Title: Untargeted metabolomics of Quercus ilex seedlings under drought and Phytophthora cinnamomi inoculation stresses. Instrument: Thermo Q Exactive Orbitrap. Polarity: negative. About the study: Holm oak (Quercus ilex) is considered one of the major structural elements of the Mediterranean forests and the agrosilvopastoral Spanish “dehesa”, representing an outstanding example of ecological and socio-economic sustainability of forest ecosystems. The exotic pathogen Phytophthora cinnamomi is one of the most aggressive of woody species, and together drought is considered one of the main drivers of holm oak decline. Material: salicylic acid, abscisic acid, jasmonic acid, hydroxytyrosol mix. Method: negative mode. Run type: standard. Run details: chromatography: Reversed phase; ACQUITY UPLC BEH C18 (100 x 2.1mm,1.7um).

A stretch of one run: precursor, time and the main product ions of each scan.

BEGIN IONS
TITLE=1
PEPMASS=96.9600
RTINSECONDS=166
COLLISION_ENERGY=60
78.959 999
END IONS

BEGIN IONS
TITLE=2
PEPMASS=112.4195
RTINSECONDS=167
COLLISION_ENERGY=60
68.996 999
END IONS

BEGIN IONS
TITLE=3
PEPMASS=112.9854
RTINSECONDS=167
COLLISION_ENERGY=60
68.996 999
END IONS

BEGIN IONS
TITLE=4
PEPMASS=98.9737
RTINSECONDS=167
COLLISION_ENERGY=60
78.959 354
80.963 999
98.974 127
END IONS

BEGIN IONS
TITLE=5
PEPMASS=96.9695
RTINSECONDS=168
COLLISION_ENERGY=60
78.959 999
96.970 94
END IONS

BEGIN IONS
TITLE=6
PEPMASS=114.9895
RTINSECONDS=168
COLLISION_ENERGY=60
68.996 999
97.931 130
END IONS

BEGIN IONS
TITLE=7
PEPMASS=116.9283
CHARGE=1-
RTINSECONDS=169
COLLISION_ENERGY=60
99.926 841
116.929 999
END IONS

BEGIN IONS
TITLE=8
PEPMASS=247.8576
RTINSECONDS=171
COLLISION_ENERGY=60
78.959 999
191.933 85
247.858 726
END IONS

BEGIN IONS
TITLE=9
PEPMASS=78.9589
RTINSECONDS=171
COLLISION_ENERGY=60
62.964 7
78.959 999
END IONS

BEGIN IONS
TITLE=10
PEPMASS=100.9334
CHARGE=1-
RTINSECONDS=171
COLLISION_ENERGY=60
51.071 24
69.998 25
83.931 202
85.948 30
100.934 999
END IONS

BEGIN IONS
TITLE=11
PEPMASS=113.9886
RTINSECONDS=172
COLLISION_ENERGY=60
68.996 999
69.999 909
113.989 42
END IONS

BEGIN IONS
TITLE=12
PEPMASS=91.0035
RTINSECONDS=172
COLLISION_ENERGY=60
75.073 894
85.032 999
END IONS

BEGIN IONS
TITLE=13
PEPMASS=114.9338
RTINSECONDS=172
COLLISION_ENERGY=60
68.996 999
97.931 147
114.934 175
END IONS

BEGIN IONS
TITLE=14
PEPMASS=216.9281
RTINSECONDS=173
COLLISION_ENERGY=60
78.959 999
96.970 405
END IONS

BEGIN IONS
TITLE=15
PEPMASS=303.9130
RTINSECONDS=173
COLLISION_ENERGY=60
68.996 999
73.046 363
73.050 395
84.084 418
101.941 391
102.949 593
112.986 480
113.094 356
125.942 399
139.916 445
END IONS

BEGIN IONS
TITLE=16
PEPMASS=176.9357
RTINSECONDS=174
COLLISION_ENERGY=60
78.959 999
158.925 89
176.936 59
END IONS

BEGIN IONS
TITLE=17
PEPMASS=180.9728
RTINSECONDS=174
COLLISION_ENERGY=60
68.996 999
78.959 409
86.986 187
90.904 78
92.920 365
96.970 173
112.986 396
136.910 98
154.948 40
END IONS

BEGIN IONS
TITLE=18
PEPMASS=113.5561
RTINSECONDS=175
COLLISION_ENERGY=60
68.996 999
69.999 885
END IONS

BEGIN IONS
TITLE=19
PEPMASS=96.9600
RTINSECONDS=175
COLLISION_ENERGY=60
78.959 999
END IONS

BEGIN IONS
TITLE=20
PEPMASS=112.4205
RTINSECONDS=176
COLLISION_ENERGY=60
68.996 999
END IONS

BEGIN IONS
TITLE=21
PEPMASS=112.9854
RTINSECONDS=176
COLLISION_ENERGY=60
68.996 999
END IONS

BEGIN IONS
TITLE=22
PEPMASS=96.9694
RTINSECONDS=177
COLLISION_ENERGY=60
78.959 999
96.970 89
END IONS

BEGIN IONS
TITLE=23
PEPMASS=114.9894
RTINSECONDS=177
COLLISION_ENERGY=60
68.996 999
97.931 175
END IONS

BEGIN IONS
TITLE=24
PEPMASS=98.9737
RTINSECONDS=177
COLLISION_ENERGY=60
78.959 389
80.963 999
98.974 128
END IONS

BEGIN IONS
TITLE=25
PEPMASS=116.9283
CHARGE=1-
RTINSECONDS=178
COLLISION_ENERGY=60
99.926 890
116.929 999
END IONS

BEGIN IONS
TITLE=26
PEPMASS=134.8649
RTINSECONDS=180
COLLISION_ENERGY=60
53.069 14
72.900 17
78.959 227
96.969 234
99.926 29
134.865 999
END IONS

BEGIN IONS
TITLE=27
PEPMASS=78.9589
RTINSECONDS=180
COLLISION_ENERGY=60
62.964 6
78.959 999
END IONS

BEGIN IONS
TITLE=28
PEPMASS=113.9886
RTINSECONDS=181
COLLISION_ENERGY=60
68.996 999
69.999 962
113.989 44
END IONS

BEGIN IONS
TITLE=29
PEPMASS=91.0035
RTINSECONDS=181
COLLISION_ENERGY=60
51.319 836
54.492 759
56.711 999
56.746 886
60.357 985
67.109 879
76.911 871
79.717 947
END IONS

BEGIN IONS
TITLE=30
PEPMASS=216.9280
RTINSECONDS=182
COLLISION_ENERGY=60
78.959 999
96.970 440
END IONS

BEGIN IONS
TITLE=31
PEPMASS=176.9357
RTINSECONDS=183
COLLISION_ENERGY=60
78.959 999
158.925 86
176.936 62
END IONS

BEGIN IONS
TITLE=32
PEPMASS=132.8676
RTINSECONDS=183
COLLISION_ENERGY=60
78.959 397
96.970 437
115.003 26
115.921 27
132.868 999
END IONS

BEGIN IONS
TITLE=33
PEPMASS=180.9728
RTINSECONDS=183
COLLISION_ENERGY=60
68.996 999
78.959 388
86.986 235
90.905 45
92.920 311
96.969 157
112.986 436
136.910 81
END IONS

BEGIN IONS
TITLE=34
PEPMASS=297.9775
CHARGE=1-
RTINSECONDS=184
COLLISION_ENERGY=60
78.959 45
103.920 55
104.928 106
121.029 195
122.037 100
123.045 73
152.047 136
165.972 123
176.965 63
177.972 435
178.980 453
207.983 215
208.991 999
252.980 392
END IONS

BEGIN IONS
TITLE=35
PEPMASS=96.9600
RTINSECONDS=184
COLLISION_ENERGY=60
78.959 999
END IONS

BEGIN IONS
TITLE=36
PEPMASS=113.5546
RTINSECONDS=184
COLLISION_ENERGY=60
68.996 999
69.999 907
END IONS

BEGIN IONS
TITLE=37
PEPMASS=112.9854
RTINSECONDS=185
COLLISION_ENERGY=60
68.996 999
END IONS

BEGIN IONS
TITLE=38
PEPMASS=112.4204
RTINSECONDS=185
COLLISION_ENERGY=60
68.996 999
END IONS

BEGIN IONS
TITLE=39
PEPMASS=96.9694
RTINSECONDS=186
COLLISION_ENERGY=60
78.959 999
96.970 89
END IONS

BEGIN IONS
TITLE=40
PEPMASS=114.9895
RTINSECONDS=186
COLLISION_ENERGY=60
68.996 999
97.931 155
END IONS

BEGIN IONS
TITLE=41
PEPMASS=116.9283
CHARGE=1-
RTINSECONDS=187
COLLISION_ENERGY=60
99.926 867
116.929 999
END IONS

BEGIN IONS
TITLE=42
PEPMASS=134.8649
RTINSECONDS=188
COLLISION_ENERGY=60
66.033 14
78.959 192
96.970 181
99.919 14
99.926 60
134.865 999
END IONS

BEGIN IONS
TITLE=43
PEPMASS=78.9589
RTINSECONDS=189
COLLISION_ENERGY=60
62.964 9
78.959 999
END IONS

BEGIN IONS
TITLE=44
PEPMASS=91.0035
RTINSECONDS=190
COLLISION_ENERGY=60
82.749 999
END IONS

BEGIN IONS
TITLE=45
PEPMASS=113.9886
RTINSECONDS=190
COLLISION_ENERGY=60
68.996 999
69.999 945
113.989 48
END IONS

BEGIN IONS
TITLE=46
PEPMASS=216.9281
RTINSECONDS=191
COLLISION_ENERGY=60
78.959 999
96.970 433
END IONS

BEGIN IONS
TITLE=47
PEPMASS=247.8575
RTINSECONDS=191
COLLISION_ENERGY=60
68.996 44
78.959 999
99.926 50
191.934 68
247.858 789
END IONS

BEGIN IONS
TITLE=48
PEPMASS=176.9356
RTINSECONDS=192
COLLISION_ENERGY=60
78.959 999
158.925 104
176.936 63
END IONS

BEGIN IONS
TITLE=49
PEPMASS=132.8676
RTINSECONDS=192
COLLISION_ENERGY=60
78.959 603
96.970 581
102.932 28
115.004 43
115.921 29
132.868 999
END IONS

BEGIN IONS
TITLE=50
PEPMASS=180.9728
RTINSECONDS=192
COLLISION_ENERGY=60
68.996 999
78.959 430
86.986 189
90.904 46
92.920 340
96.970 117
112.986 396
END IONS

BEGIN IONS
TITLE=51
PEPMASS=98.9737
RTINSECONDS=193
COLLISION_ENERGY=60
78.959 401
80.963 999
98.974 130
END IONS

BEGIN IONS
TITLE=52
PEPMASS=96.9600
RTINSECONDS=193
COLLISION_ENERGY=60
78.959 999
END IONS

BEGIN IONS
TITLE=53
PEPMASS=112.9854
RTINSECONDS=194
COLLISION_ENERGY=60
68.996 999
END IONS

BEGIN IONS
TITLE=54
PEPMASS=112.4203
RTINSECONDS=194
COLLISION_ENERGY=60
68.996 999
END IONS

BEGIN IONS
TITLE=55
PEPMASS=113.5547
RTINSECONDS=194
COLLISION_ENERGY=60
68.996 999
69.999 919
END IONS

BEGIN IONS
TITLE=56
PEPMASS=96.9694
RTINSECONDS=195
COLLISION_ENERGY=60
78.959 999
96.970 90
END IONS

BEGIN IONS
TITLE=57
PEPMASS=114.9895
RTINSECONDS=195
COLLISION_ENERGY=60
68.996 999
97.931 163
END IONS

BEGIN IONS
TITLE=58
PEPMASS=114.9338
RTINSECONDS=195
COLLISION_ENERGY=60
68.996 999
69.999 42
97.931 138
114.934 188
END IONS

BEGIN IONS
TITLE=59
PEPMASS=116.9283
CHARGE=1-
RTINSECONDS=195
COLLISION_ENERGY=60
99.926 919
116.929 999
END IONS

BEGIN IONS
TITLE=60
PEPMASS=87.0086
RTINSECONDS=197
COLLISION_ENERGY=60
50.072 220
87.009 999
END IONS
